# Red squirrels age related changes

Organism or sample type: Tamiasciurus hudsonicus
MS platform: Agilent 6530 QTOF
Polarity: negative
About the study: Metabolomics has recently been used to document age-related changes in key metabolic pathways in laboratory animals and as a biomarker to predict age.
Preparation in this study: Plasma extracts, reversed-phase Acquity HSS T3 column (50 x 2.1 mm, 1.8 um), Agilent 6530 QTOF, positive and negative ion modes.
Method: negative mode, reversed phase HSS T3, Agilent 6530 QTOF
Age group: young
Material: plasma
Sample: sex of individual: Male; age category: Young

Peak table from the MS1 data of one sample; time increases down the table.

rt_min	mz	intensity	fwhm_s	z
1.11	160.061	2.7e3	6	-
1.11	142.051	2.3e3	8	-
1.11	99.009	2.1e3	4	-
1.12	174.978	1.3e4	5	-
1.12	73.030	1.1e4	4	-
1.12	257.028	8.9e3	3	1
1.12	171.010	5.4e3	5	-
1.12	258.951	4.9e3	4	-
1.12	176.975	4.0e3	4	-
1.12	185.008	3.5e3	5	-
1.12	277.861	2.3e3	5	-
1.12	196.959	2.3e3	5	-
1.12	280.933	2.1e3	5	-
1.12	356.921	2.0e3	4	-
1.12	193.070	3.3e3	4	-
1.12	279.859	2.2e3	5	-
1.13	169.020	2.2e3	5	-
1.14	197.808	8.4e3	10	-
1.14	113.021	4.2e3	13	-
1.14	194.928	2.2e3	31	-
1.15	157.013	6.5e3	14	-
1.15	238.892	1.9e3	12	-
1.16	225.061	9.0e3	19	-
1.16	199.805	4.1e3	9	-
1.17	208.977	1.0e4	13	1
1.17	195.811	6.8e3	10	-
1.17	154.918	4.7e3	36	-
1.17	164.947	5.9e3	10	-
1.17	213.889	2.8e3	11	-
1.19	137.035	2.2e3	9	-
1.19	292.079	2.2e3	20	-
1.19	160.842	2.1e3	12	-
1.22	240.044	3.1e3	3	-
1.22	247.984	8.1e3	5	-
1.22	185.994	5.8e3	6	-
1.22	308.098	5.7e3	4	-
1.22	280.061	5.2e3	3	-
1.22	396.115	4.9e3	4	1
1.22	372.105	4.2e3	5	1
1.22	196.023	3.2e3	5	-
1.22	288.880	2.9e3	4	-
1.22	290.877	2.7e3	3	-
1.22	164.012	2.4e3	5	-
1.22	187.996	2.3e3	5	-
1.22	215.886	2.0e3	12	-
1.22	305.943	2.0e3	5	-
1.24	133.050	6.9e3	7	1
1.26	71.014	2.3e3	8	-
1.27	207.051	3.6e3	19	-
1.27	263.041	2.6e3	15	-
1.28	248.995	6.3e3	11	1
1.28	111.016	3.0e3	6	-
1.28	219.017	2.2e3	8	-
1.29	270.975	6.6e3	10	1
1.29	160.061	4.7e3	5	-
1.29	187.008	3.8e3	4	-
1.29	419.106	3.1e3	7	1
1.29	190.069	2.8e3	5	-
1.29	125.021	2.8e3	5	-
1.29	357.103	2.6e3	11	-
1.29	210.981	2.2e3	8	-
1.30	441.085	3.7e3	7	-
1.30	118.942	3.6e3	5	-
1.30	221.007	2.6e3	6	-
1.31	395.095	2.7e3	6	1
1.31	169.047	2.7e3	3	-
1.31	202.051	2.6e3	4	-
1.31	155.014	2.2e3	9	-
1.32	248.053	5.8e3	13	-
1.32	159.030	4.4e3	8	-
1.32	218.043	3.1e3	7	-
1.32	203.053	1.9e3	13	-
1.33	300.016	6.1e3	13	-
1.33	470.129	4.1e3	5	1
1.33	528.089	2.2e3	5	1
1.33	183.063	2.1e3	3	-
1.33	185.009	1.9e3	5	-
1.33	193.018	1.9e3	7	-
1.34	188.056	1.4e4	4	-
1.34	238.025	8.9e3	8	1
1.34	216.042	7.1e3	8	-
1.34	360.129	4.8e3	8	-
1.34	175.024	4.8e3	6	-
1.34	285.063	2.7e3	6	-
1.34	176.976	1.9e3	5	-
1.35	73.030	7.2e3	5	1
1.35	306.082	6.3e3	3	-
1.35	236.968	5.9e3	5	-
1.35	174.977	5.1e3	4	-
1.35	320.074	3.1e3	3	-
1.35	284.108	2.5e3	5	-
1.36	385.101	5.4e3	5	1
1.36	407.083	5.1e3	5	-
1.37	306.982	2.5e3	4	-
1.37	230.996	2.3e3	5	-
1.37	222.990	6.9e3	16	-
1.37	136.992	6.7e3	5	-
1.37	139.014	2.6e3	4	-
1.37	306.987	2.1e3	4	-
1.38	347.109	1.1e4	5	1
1.38	341.030	7.6e3	7	-
1.38	333.092	4.5e3	7	1
1.39	289.066	1.2e4	8	1
1.39	633.127	4.7e3	4	1
1.39	511.143	4.5e3	6	1
1.39	260.024	3.8e3	4	-
1.40	655.105	3.4e3	8	1
1.40	405.115	2.9e3	3	-
1.40	177.076	2.9e3	5	-
1.41	175.059	2.9e3	6	-
1.42	382.993	2.4e3	34	-
1.43	187.025	4.5e3	9	-
1.43	444.983	2.2e3	27	-
1.44	147.029	1.4e4	6	1
1.44	204.086	2.2e3	11	-
1.46	202.072	2.8e3	7	-
1.47	393.020	2.1e3	6	-
1.47	130.051	1.3e4	8	-
1.47	133.050	8.5e3	6	1
1.47	142.051	5.0e3	9	-
1.48	197.024	2.8e3	17	-
1.49	167.034	2.0e3	5	-
1.50	327.030	5.6e3	38	-
1.50	173.009	3.5e3	14	-
1.52	164.836	4.4e3	21	-
1.52	113.022	4.2e3	8	-
1.52	143.036	3.7e3	10	-
1.52	175.063	3.5e3	8	-
1.52	205.054	3.0e3	3	-
1.52	290.930	2.5e3	11	-
1.52	250.036	1.9e3	4	-
1.52	310.150	4.4e3	10	-
1.52	157.047	2.2e3	4	-
1.53	133.013	2.9e3	25	-
1.53	244.048	2.8e3	6	-
1.53	292.927	2.3e3	14	-
1.54	256.116	5.6e3	12	-
1.55	171.027	1.4e4	21	-
1.55	229.070	1.3e4	4	1
1.55	283.103	9.8e3	17	1
1.55	73.031	7.5e3	5	-
1.55	385.100	2.5e3	4	-
1.56	393.102	9.9e3	20	1
1.56	239.025	2.9e3	5	-
1.57	160.998	8.7e3	21	-
1.57	174.077	6.9e3	7	-
1.57	359.099	3.9e3	4	-
1.58	160.842	1.4e4	24	-
1.58	162.839	1.3e4	23	-
1.58	371.121	7.6e3	8	1
1.58	172.060	3.3e3	6	-
1.60	265.044	4.9e3	14	-
1.61	188.050	4.2e3	8	-
1.61	283.157	3.8e3	10	1
1.61	165.039	3.6e3	44	-
1.61	266.058	1.9e3	12	-
1.62	198.074	1.1e4	6	-
1.62	255.960	2.7e3	11	-
1.62	264.050	2.4e3	8	-
1.62	250.038	2.3e3	8	-
1.62	232.084	2.2e3	8	-
1.62	257.956	2.0e3	7	-
1.62	226.073	1.9e3	11	-
1.62	147.065	1.4e4	6	1
1.62	263.044	1.4e4	17	-
1.62	173.042	3.3e3	10	-
1.62	420.150	3.2e3	12	1
1.62	159.030	3.2e3	6	-
1.62	242.077	2.8e3	4	-
1.62	183.037	2.0e3	4	-
1.64	145.052	3.7e3	9	-
1.65	244.043	3.5e3	11	-
1.67	242.068	2.7e3	6	-
1.70	128.053	2.5e3	10	-
1.71	160.061	3.7e3	5	-
1.71	195.810	2.4e3	9	-
1.72	273.072	5.5e3	6	-
1.72	197.807	2.8e3	12	-
1.72	227.066	2.5e3	12	-
1.72	393.018	2.1e3	22	-
1.73	133.049	3.5e3	6	-
1.73	157.012	2.6e3	11	-
1.75	203.056	1.1e4	4	-
1.77	379.085	4.4e3	20	-
1.77	255.822	3.1e3	10	-
1.77	189.036	2.0e3	4	-
1.78	403.049	3.1e3	18	1
1.78	283.097	2.2e3	7	-
1.78	326.035	2.1e3	38	-
1.80	615.094	6.7e3	15	1
1.80	219.077	1.9e3	10	-
1.81	187.026	4.4e3	14	-
1.81	677.085	3.4e3	17	1
1.82	207.085	1.1e4	4	1
1.82	475.168	3.3e3	4	1
1.82	312.094	2.7e3	8	-
1.82	302.067	2.6e3	8	-
1.82	435.113	2.4e3	8	-
1.82	85.030	2.0e3	6	-
1.82	367.039	2.5e3	14	-
